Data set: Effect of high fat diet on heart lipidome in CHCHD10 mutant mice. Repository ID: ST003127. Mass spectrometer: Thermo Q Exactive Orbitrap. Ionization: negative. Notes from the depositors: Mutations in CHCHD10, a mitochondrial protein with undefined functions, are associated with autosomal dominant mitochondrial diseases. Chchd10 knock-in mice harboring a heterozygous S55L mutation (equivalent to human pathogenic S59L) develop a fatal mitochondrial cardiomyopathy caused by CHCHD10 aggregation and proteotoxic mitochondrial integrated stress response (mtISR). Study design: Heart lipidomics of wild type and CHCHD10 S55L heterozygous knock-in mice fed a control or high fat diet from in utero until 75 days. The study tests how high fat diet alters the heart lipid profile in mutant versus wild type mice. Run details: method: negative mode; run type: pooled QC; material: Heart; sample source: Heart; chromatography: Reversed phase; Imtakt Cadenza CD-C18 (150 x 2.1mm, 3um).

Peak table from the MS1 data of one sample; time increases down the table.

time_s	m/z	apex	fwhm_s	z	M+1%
122	267.059	1.6e5	8	-	-
123	287.002	7.4e5	8	-	-
123	316.034	5.5e5	8	-	-
123	298.024	4.7e5	8	-	-
123	208.986	3.8e5	10	-	-
123	248.040	2.3e5	6	-	-
123	276.041	1.8e5	6	-	-
123	452.082	1.5e5	6	-	-
123	273.146	1.2e5	9	-	-
125	281.051	8.4e5	7	1	11
125	365.050	2.1e5	7	-	-
125	334.098	1.8e5	8	-	-
125	462.173	1.1e5	6	-	-
125	288.084	8.9e4	5	-	-
126	277.073	7.8e5	6	1	17
126	236.021	7.3e5	7	-	-
126	263.041	7.3e5	11	-	-
126	364.107	6.1e5	7	1	12
126	269.088	5.3e5	9	1	10
126	231.032	3.4e5	6	-	-
126	258.050	3.3e5	7	-	-
126	395.061	3.0e5	7	-	-
126	343.117	2.8e5	7	-	-
126	274.033	2.1e5	5	-	-
126	273.049	2.0e5	6	-	-
126	392.119	1.8e5	7	-	-
126	332.096	1.7e5	7	-	-
126	587.099	1.3e5	15	-	-
126	247.063	1.3e5	6	-	-
126	229.952	1.1e5	7	-	-
126	309.046	1.1e5	4	-	-
126	474.043	1.1e5	7	-	-
126	485.200	9.2e4	7	-	-
126	216.009	8.7e4	12	-	-
126	342.088	8.6e4	7	-	-
126	431.141	8.2e4	8	-	-
126	361.089	8.1e4	5	-	-
128	201.038	2.3e5	6	-	-
128	359.125	2.0e5	8	1	24
128	276.077	1.9e5	7	-	-
128	357.106	1.8e5	11	-	-
128	363.111	1.5e5	6	-	-
128	318.029	1.5e5	11	1	18
128	272.090	8.5e4	9	1	30
128	408.097	8.5e4	6	-	-
128	341.079	8.5e4	6	-	-
129	611.145	8.3e4	10	-	-
130	241.974	4.6e5	12	1	10
130	277.123	3.8e5	7	1	12
130	323.098	3.8e5	9	1	18
130	355.110	1.6e5	6	-	-
130	279.072	1.4e5	8	-	-
130	271.040	1.3e5	6	-	-
130	225.957	1.2e5	14	-	-
130	785.153	8.0e4	12	-	-
130	331.084	7.9e4	5	-	-
131	269.043	3.9e5	8	-	-
132	233.067	1.6e5	11	-	-
132	261.134	1.5e5	7	-	-
133	515.287	1.0e5	8	-	-
134	329.190	1.5e5	5	1	22
135	514.284	3.1e5	7	-	-
137	313.120	1.7e5	26	1	23
141	329.115	9.5e4	8	-	-
141	334.000	2.1e5	22	-	-
141	421.033	1.9e5	20	-	-
142	321.946	1.4e5	35	-	-
142	300.006	1.1e5	22	-	-
143	250.951	1.4e5	27	-	-
144	345.964	9.3e4	22	-	-
145	369.228	1.5e5	11	-	-
147	228.160	1.4e5	9	1	15
148	287.958	6.0e5	31	-	-
152	497.168	1.5e5	16	-	-
155	342.102	9.5e4	8	-	-
158	447.135	1.1e5	9	1	29
162	329.234	3.0e5	8	1	19
168	356.915	9.6e4	34	-	-
177	509.210	8.5e4	9	-	-
181	258.901	2.2e5	37	-	-
181	200.859	1.2e5	35	-	-
184	469.365	1.2e5	9	-	-
186	270.208	8.6e4	8	-	-
191	581.242	1.2e5	10	1	37
197	375.249	4.8e5	8	1	14
198	535.231	2.9e5	8	1	27
199	534.228	8.3e5	8	-	-
199	437.241	1.3e5	7	-	-
207	375.053	3.3e5	7	1	15
212	581.242	2.8e5	10	1	37
225	431.184	3.4e5	8	1	23
227	311.223	1.3e5	36	1	22
236	298.157	1.8e5	16	-	-
236	583.283	1.2e5	9	-	-
236	265.148	7.9e5	7	1	13
238	537.241	1.8e5	9	1	29
240	467.350	1.2e5	10	-	-
248	390.241	8.4e4	7	1	23
249	269.213	9.4e4	15	1	21
255	643.290	7.1e5	8	1	35
258	590.251	8.7e4	9	1	37
259	610.318	8.8e4	7	1	37
260	609.298	1.4e5	11	-	-
261	539.256	1.1e5	9	1	29
265	619.248	9.0e4	4	-	-
265	749.247	1.8e5	7	-	-
265	755.264	1.0e5	7	1	38
266	719.214	2.1e5	8	-	-
266	703.249	1.0e5	7	-	-
266	817.233	8.2e4	7	-	-
266	704.268	1.3e5	8	-	-
266	1239.584	1.3e5	5	1	70
266	586.315	8.8e4	15	-	-
267	687.277	5.2e5	8	1	34
267	739.248	2.1e5	7	1	32
267	720.215	9.9e4	6	-	-
268	471.336	1.3e5	7	1	31
268	545.271	8.7e4	7	-	-
269	481.365	9.2e5	7	1	30
269	498.355	4.9e5	7	1	30
269	544.268	3.1e5	7	-	-
269	595.341	1.4e5	7	1	37
269	563.256	9.0e4	22	-	-
270	239.165	1.5e5	6	-	-
271	522.263	1.3e5	8	1	41
272	309.174	1.6e5	7	-	-
272	396.146	1.4e5	12	-	-
272	379.156	1.1e5	13	-	-
275	555.273	3.2e5	7	1	32
275	215.165	1.8e5	7	1	13
275	279.164	1.5e5	6	-	-
277	645.305	2.4e5	8	1	33
282	512.300	1.7e5	7	-	-
285	562.316	4.9e5	8	1	30
288	565.272	1.3e5	8	1	28
288	531.273	1.6e5	7	1	29
288	421.227	1.1e5	7	1	23
288	481.258	1.1e5	10	1	27
292	353.201	8.5e4	9	-	-
294	563.256	3.8e5	11	-	-
294	564.260	1.0e5	10	-	-
297	315.254	9.6e4	7	-	-
298	474.262	1.6e5	6	1	19
299	684.261	2.3e5	8	-	-
299	691.340	1.6e5	4	-	-
299	410.237	1.3e5	6	-	-
299	616.342	1.2e5	6	-	-
299	1293.638	1.1e5	4	-	-
299	914.372	8.5e4	7	-	-
300	764.280	1.8e5	9	1	30
300	762.256	1.7e5	5	-	-
300	826.248	1.7e5	4	-	-
300	231.087	1.5e5	18	-	-
300	794.296	1.4e5	7	-	-
300	713.282	1.1e5	6	-	-
300	327.233	9.5e4	3	-	-
301	512.299	6.9e5	8	1	25
301	538.315	6.4e5	9	1	28
301	742.288	5.9e5	9	-	-
301	696.291	4.5e5	8	-	-
301	748.305	4.2e5	9	1	32
301	1247.650	4.1e5	6	1	62
301	656.320	2.3e5	7	-	-
301	670.289	2.1e5	9	-	-
301	656.357	1.7e5	6	1	35
301	700.346	1.2e5	7	-	-
301	800.274	1.2e5	7	-	-
301	1170.635	1.2e5	4	1	95
301	799.264	1.0e5	5	-	-
301	726.308	7.0e5	8	1	43
301	485.069	4.6e5	5	-	-
301	732.289	3.5e5	10	-	-
301	810.276	2.2e5	9	1	62
301	1232.634	1.3e5	8	-	-
301	753.410	1.2e5	8	-	-
301	1263.623	1.1e5	6	-	-
301	531.272	1.1e5	3	-	-
301	794.260	9.7e4	8	-	-
302	1196.652	1.8e5	6	1	80
302	685.264	1.4e5	6	-	-
302	253.181	1.1e5	4	-	-
302	686.264	1.1e5	4	-	-
302	1315.636	1.1e5	5	-	-
302	672.287	1.0e5	8	-	-
302	231.931	2.9e5	72	-	-
302	1169.634	2.2e5	5	-	-
302	552.286	1.0e5	3	-	-
303	612.289	4.9e5	6	-	-
303	612.279	4.7e5	8	-	-
303	1231.632	2.3e5	7	-	-
303	682.324	2.0e5	10	-	-
303	697.305	1.6e5	11	-	-
303	486.069	1.3e5	6	-	-
303	1264.631	1.3e5	7	-	-
303	652.326	1.0e5	4	-	-
303	738.276	9.8e4	6	-	-
303	748.265	9.7e4	3	-	-
303	386.237	8.1e5	6	1	24
303	712.255	1.6e5	2	-	-
303	842.217	1.0e5	4	-	-
